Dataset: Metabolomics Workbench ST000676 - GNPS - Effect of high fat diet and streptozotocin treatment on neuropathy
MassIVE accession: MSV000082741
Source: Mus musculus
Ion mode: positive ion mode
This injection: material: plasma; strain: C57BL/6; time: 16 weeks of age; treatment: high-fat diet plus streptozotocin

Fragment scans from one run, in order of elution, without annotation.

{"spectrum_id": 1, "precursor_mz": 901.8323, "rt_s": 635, "masses": [576.5065, 577.5182, 578.5214, 599.5020, 600.5056, 601.5180, 602.5217, 603.5342, 604.5369, 606.5521, 627.5329, 628.5382, 866.7598, 884.7782], "heights": [11, 31, 53, 20, 38, 52, 100, 41, 80, 20, 18, 43, 12, 63]}

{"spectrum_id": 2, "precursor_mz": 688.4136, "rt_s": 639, "masses": [147.1160, 189.1702, 280.1547, 295.2341, 327.2427, 367.3380, 369.3526, 391.2813, 392.2924, 393.2950, 671.4990, 671.5432, 671.5677, 673.5693], "heights": [4, 3, 4, 4, 4, 3, 100, 7, 4, 4, 8, 6, 7, 5]}

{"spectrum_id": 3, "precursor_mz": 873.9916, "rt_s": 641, "masses": [574.4849, 575.4702, 575.5048, 576.4999, 578.5414, 599.4928, 600.5170, 601.5168, 602.5176, 786.5998, 855.7318, 856.7075, 856.7441, 856.7714], "heights": [24, 15, 96, 100, 17, 20, 99, 78, 21, 39, 41, 30, 25, 27]}

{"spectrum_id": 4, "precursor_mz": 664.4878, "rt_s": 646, "masses": [367.3361, 369.3560, 377.2545, 495.2856, 496.2643, 496.2748, 500.8894, 552.3317, 608.3734, 608.3933, 629.5360, 646.5750, 647.5521, 647.6620], "heights": [7, 100, 4, 5, 9, 4, 5, 11, 4, 4, 29, 3, 27, 7]}

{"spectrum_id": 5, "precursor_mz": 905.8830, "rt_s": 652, "masses": [265.2524, 576.5066, 577.5193, 578.5222, 603.5345, 604.5379, 605.5493, 606.5521, 607.5669, 608.5685, 631.5662, 632.5695, 888.8120, 902.9432], "heights": [3, 6, 37, 54, 52, 74, 74, 100, 7, 14, 31, 58, 16, 6]}

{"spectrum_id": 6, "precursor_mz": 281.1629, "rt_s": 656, "masses": [121.0279, 122.0304, 123.0328, 149.0235, 150.0265, 151.0278, 205.0863, 206.0883, 207.0911, 281.1670], "heights": [5, 4, 3, 52, 84, 100, 4, 9, 18, 20]}

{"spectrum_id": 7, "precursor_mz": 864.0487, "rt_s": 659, "masses": [561.5279, 562.5278, 563.5379, 564.5418, 565.5544, 566.5554, 578.5272, 589.5552, 590.5569, 592.5786, 603.5365, 604.5367, 846.7986], "heights": [4, 7, 52, 100, 10, 20, 2, 4, 11, 4, 6, 16, 19]}

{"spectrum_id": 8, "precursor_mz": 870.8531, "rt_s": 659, "masses": [579.5316, 580.5356, 581.5394, 582.5416, 583.5444], "heights": [7, 27, 73, 100, 66]}

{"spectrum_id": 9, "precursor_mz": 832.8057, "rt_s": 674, "masses": [263.2386, 531.5142, 533.5339, 535.5448, 559.5428, 561.5571, 649.5151, 773.5017, 815.7733, 832.8140], "heights": [1, 3, 8, 47, 32, 13, 3, 3, 1, 100]}

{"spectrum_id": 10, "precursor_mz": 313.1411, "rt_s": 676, "masses": [91.0551, 104.9964, 105.0294, 107.0849, 149.0227, 187.0349, 205.0885, 226.9908, 239.0705, 245.2188, 269.0317, 281.2447, 296.2515, 313.1397], "heights": [75, 5, 13, 4, 100, 10, 38, 12, 4, 4, 29, 6, 9, 52]}

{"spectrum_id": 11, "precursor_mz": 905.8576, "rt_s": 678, "masses": [59.0629, 578.5031, 578.5408, 578.5632, 604.5356, 605.5319, 605.5591, 606.5612, 606.6008, 607.5543, 632.5770, 845.9390, 888.8145, 895.8066], "heights": [16, 14, 10, 16, 47, 13, 41, 100, 24, 16, 11, 10, 11, 39]}

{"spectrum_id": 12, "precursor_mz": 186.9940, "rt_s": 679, "masses": [88.0228, 104.9923, 113.9482, 113.9862, 123.1178, 127.0526, 127.0884, 127.9570, 145.0968, 145.9588, 151.0791, 169.0845, 169.9624, 186.9925], "heights": [6, 100, 7, 5, 3, 2, 5, 18, 9, 3, 7, 4, 22, 70]}

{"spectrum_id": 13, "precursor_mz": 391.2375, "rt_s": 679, "masses": [57.0722, 71.0863, 113.1319, 149.0227, 167.0332, 261.1472, 279.1590], "heights": [2, 4, 3, 100, 15, 3, 9]}

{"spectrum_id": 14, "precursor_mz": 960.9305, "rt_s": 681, "masses": [575.5004, 577.5161, 603.5323, 605.5478, 631.5634, 633.5801, 659.5955, 661.6111, 663.6208, 687.6257, 689.6465, 943.8630, 957.8231], "heights": [3, 17, 42, 33, 36, 50, 44, 100, 15, 24, 3, 9, 3]}

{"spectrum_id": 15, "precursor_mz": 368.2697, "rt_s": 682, "masses": [88.1121, 89.1152, 90.1183, 102.0887, 199.9694, 281.1014, 308.9785, 323.3123, 323.3292, 368.2671], "heights": [100, 44, 11, 3, 4, 2, 2, 3, 2, 68]}

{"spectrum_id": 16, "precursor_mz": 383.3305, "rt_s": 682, "masses": [301.1416, 383.3289], "heights": [100, 74]}

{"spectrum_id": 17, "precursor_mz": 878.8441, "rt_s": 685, "masses": [551.5233, 563.4974, 563.5385, 565.5544, 577.5370, 578.5172, 579.5651, 591.5597, 593.5829, 605.5598, 607.6038, 619.5590, 619.5939, 861.8272], "heights": [4, 5, 10, 11, 38, 13, 100, 45, 28, 42, 7, 4, 9, 22]}

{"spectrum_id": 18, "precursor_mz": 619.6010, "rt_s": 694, "masses": [226.9807, 559.8217, 617.6614, 619.6021], "heights": [1, 1, 1, 100]}

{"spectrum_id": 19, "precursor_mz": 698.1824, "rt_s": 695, "masses": [521.1373, 594.1683, 638.1559, 656.1691, 698.1782], "heights": [10, 16, 100, 12, 67]}

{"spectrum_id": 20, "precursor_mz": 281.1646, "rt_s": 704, "masses": [121.0274, 122.0309, 123.0345, 149.0227, 150.0262, 151.0282, 205.0849, 206.0896, 207.0910, 281.1646], "heights": [3, 4, 3, 58, 84, 100, 4, 7, 18, 25]}

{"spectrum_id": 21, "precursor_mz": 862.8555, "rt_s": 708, "masses": [505.5008, 533.5179, 535.5469, 561.5593, 563.5733, 589.5875, 591.6101, 743.6160, 780.5494, 785.6647, 802.8435, 845.7303, 845.8453, 862.8569], "heights": [1, 3, 2, 19, 46, 16, 10, 2, 4, 2, 1, 2, 2, 100]}

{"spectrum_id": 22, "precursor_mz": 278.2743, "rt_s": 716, "masses": [121.0273, 149.0225, 205.0851], "heights": [5, 100, 13]}

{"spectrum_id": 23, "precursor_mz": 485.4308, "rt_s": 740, "masses": [59.0620, 88.1128, 216.9853, 227.0614, 298.9930, 301.1400, 302.1395, 309.0973, 381.0015, 383.1223, 384.3350, 425.1109, 441.0762, 485.4309], "heights": [22, 3, 2, 4, 3, 38, 3, 3, 4, 13, 8, 3, 6, 100]}

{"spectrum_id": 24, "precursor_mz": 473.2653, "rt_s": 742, "masses": [59.0629, 88.1127, 102.1292, 195.0028, 301.1421, 368.9387, 378.9280, 384.9915, 413.2660, 414.2733, 415.2856, 428.9722, 456.3501, 473.2663], "heights": [10, 3, 2, 6, 6, 2, 2, 2, 18, 10, 3, 2, 2, 100]}
